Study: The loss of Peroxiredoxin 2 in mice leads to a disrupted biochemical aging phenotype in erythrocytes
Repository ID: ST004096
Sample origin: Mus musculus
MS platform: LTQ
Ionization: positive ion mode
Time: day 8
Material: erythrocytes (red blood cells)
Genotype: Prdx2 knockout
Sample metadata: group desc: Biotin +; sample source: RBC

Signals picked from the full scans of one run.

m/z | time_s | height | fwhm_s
423.1 | 214 | 9.7e4 | 2
197.4 | 214 | 4.2e6 | 3
180.2 | 214 | 1.1e6 | 2
593.9 | 214 | 1.1e5 | 2
179.2 | 214 | 1.1e5 | 3
239.9 | 214 | 9.8e4 | 3
202.1 | 214 | 1.7e5 | 3
173.0 | 218 | 1.5e5 | 86
394.5 | 223 | 9.8e4 | 8
316.0 | 226 | 1.1e5 | 2
151.1 | 227 | 5.9e5 | 5
172.1 | 227 | 1.4e5 | 2
150.1 | 228 | 1.6e6 | 3
167.0 | 228 | 2.2e5 | 2
149.2 | 228 | 1.5e5 | 4
378.0 | 229 | 1.8e5 | 2
377.0 | 229 | 1.3e5 | 3
124.1 | 233 | 9.5e4 | 40
361.2 | 235 | 1.3e5 | 2
206.1 | 236 | 1.2e5 | 2
318.8 | 237 | 4.5e5 | 2
288.2 | 237 | 2.6e5 | 2
319.9 | 237 | 1.7e5 | 2
324.2 | 237 | 1.6e5 | 3
302.1 | 237 | 1.2e5 | 2
301.2 | 237 | 1.1e5 | 2
186.1 | 239 | 1.1e5 | 16
212.0 | 251 | 1.9e6 | 2
195.9 | 251 | 2.0e5 | 42
217.1 | 251 | 1.4e5 | 2
195.1 | 251 | 4.3e5 | 2
254.0 | 251 | 1.2e5 | 2
278.2 | 254 | 1.1e7 | 2
394.4 | 260 | 9.5e4 | 5
394.4 | 272 | 1.1e5 | 7
204.1 | 273 | 9.6e4 | 8
225.9 | 275 | 1.1e6 | 2
227.0 | 275 | 3.1e5 | 2
209.1 | 275 | 2.0e5 | 2
231.1 | 275 | 1.1e5 | 2
267.9 | 275 | 1.0e5 | 2
514.1 | 276 | 2.1e5 | 2
390.0 | 276 | 1.2e5 | 3
389.1 | 276 | 9.2e4 | 2
330.9 | 278 | 5.7e5 | 2
331.9 | 278 | 3.3e5 | 2
314.1 | 278 | 2.4e5 | 2
315.1 | 278 | 1.4e5 | 2
336.2 | 278 | 1.4e5 | 2
330.2 | 278 | 1.2e5 | 2
268.2 | 278 | 1.6e5 | 2
615.2 | 280 | 3.5e5 | 2
223.0 | 281 | 3.2e5 | 2
576.5 | 283 | 1.1e5 | 2
577.5 | 283 | 9.2e4 | 2
585.4 | 284 | 1.5e5 | 2
586.4 | 284 | 1.0e5 | 2
594.2 | 284 | 1.5e5 | 2
595.0 | 284 | 1.2e5 | 1
603.0 | 285 | 1.9e5 | 2
604.0 | 285 | 1.2e5 | 2
611.8 | 285 | 1.8e5 | 2
612.7 | 285 | 1.4e5 | 3
613.7 | 285 | 1.1e5 | 2
620.5 | 285 | 2.4e5 | 2
617.2 | 285 | 1.1e5 | 2
771.3 | 285 | 9.4e4 | 2
638.7 | 286 | 3.9e5 | 3
629.4 | 286 | 2.6e5 | 2
621.5 | 286 | 1.8e5 | 2
631.4 | 286 | 1.3e5 | 2
528.2 | 286 | 1.1e5 | 2
634.6 | 286 | 1.1e5 | 2
625.9 | 286 | 1.1e5 | 2
535.6 | 286 | 1.0e5 | 2
782.1 | 286 | 9.1e4 | 2
640.1 | 286 | 1.3e5 | 2
643.5 | 286 | 9.8e4 | 2
633.3 | 286 | 9.1e4 | 2
647.0 | 287 | 2.2e5 | 2
647.9 | 287 | 2.1e5 | 2
550.3 | 287 | 1.5e5 | 2
542.5 | 287 | 1.5e5 | 2
638.0 | 287 | 1.4e5 | 4
655.9 | 287 | 3.3e5 | 2
657.8 | 287 | 2.3e5 | 2
549.6 | 287 | 2.0e5 | 2
550.7 | 287 | 1.9e5 | 2
652.4 | 287 | 1.4e5 | 2
661.2 | 287 | 1.4e5 | 2
662.1 | 287 | 1.2e5 | 1
171.1 | 287 | 1.1e5 | 2
547.0 | 287 | 1.1e5 | 2
188.0 | 287 | 1.0e5 | 2
817.3 | 287 | 9.1e4 | 2
673.4 | 287 | 4.1e5 | 2
565.2 | 287 | 3.3e5 | 2
664.6 | 287 | 3.3e5 | 2
564.3 | 287 | 3.3e5 | 2
557.7 | 287 | 3.1e5 | 2
666.6 | 287 | 2.3e5 | 1
556.9 | 287 | 2.2e5 | 2
837.2 | 287 | 1.5e5 | 2
394.5 | 287 | 1.4e5 | 7
826.1 | 287 | 1.2e5 | 3
158.2 | 287 | 1.1e5 | 2
669.9 | 287 | 9.4e4 | 3
571.7 | 288 | 4.2e5 | 2
572.5 | 288 | 3.7e5 | 2
682.3 | 288 | 3.6e5 | 2
683.1 | 288 | 2.9e5 | 3
675.4 | 288 | 2.3e5 | 2
678.8 | 288 | 1.9e5 | 2
671.9 | 288 | 1.2e5 | 2
568.8 | 288 | 1.2e5 | 2
668.6 | 288 | 1.0e5 | 2
677.5 | 288 | 9.5e4 | 2
587.1 | 288 | 3.8e5 | 2
691.0 | 288 | 3.6e5 | 2
699.9 | 288 | 3.4e5 | 2
692.0 | 288 | 3.3e5 | 2
578.9 | 288 | 3.2e5 | 2
579.7 | 288 | 2.5e5 | 2
684.2 | 288 | 2.3e5 | 2
580.5 | 288 | 2.2e5 | 2
576.5 | 288 | 1.7e5 | 2
687.6 | 288 | 1.4e5 | 2
244.2 | 288 | 1.2e5 | 2
583.4 | 288 | 1.1e5 | 2
677.2 | 288 | 9.2e4 | 2
593.6 | 289 | 3.7e5 | 2
708.7 | 289 | 3.3e5 | 2
587.9 | 289 | 3.0e5 | 2
709.6 | 289 | 2.9e5 | 2
700.9 | 289 | 2.9e5 | 2
595.3 | 289 | 2.5e5 | 2
701.7 | 289 | 2.2e5 | 2
694.8 | 289 | 1.8e5 | 1
705.3 | 289 | 1.6e5 | 2
591.3 | 289 | 1.5e5 | 3
256.0 | 289 | 1.4e5 | 3
698.2 | 289 | 1.1e5 | 2
584.9 | 289 | 1.1e5 | 2
592.4 | 289 | 1.0e5 | 3
696.7 | 289 | 9.9e4 | 2
616.2 | 289 | 2.3e6 | 2
717.5 | 289 | 4.9e5 | 2
600.9 | 289 | 4.0e5 | 2
594.4 | 289 | 3.7e5 | 2
601.7 | 289 | 3.4e5 | 2
602.6 | 289 | 3.3e5 | 2
614.2 | 289 | 2.7e5 | 2
719.4 | 289 | 2.4e5 | 2
710.7 | 289 | 2.2e5 | 2
722.6 | 289 | 1.6e5 | 2
706.0 | 289 | 1.1e5 | 2
892.3 | 289 | 1.1e5 | 2
894.8 | 289 | 1.0e5 | 2
615.5 | 289 | 5.0e5 | 2
609.1 | 289 | 4.9e5 | 2
608.3 | 289 | 4.6e5 | 2
726.3 | 289 | 3.4e5 | 2
727.3 | 289 | 3.4e5 | 2
736.1 | 289 | 3.0e5 | 2
605.5 | 289 | 1.6e5 | 2
613.0 | 289 | 1.3e5 | 4
724.8 | 289 | 1.2e5 | 2
716.0 | 289 | 1.2e5 | 2
904.4 | 289 | 9.9e4 | 2
623.7 | 290 | 3.3e5 | 2
622.9 | 290 | 3.2e5 | 2
735.4 | 290 | 2.9e5 | 2
624.6 | 290 | 2.7e5 | 2
743.9 | 290 | 2.5e5 | 2
737.0 | 290 | 2.4e5 | 2
620.4 | 290 | 2.1e5 | 2
745.1 | 290 | 1.9e5 | 3
637.6 | 290 | 4.8e5 | 2
631.2 | 290 | 4.7e5 | 1
638.3 | 290 | 4.2e5 | 2
630.4 | 290 | 3.6e5 | 2
752.8 | 290 | 2.9e5 | 2
761.7 | 290 | 2.8e5 | 4
646.5 | 290 | 1.9e5 | 3
770.5 | 290 | 1.8e5 | 2
555.6 | 290 | 1.8e5 | 1
634.5 | 290 | 1.6e5 | 3
754.6 | 290 | 1.5e5 | 2
627.3 | 290 | 1.4e5 | 3
636.3 | 290 | 1.2e5 | 3
544.5 | 290 | 9.8e4 | 2
763.5 | 290 | 9.6e4 | 2
758.1 | 290 | 9.5e4 | 2
626.1 | 290 | 9.0e4 | 4
653.1 | 291 | 3.4e5 | 2
645.1 | 291 | 3.2e5 | 2
652.3 | 291 | 3.0e5 | 3
660.3 | 291 | 2.4e5 | 3
642.2 | 291 | 2.0e5 | 2
557.1 | 291 | 1.5e5 | 2
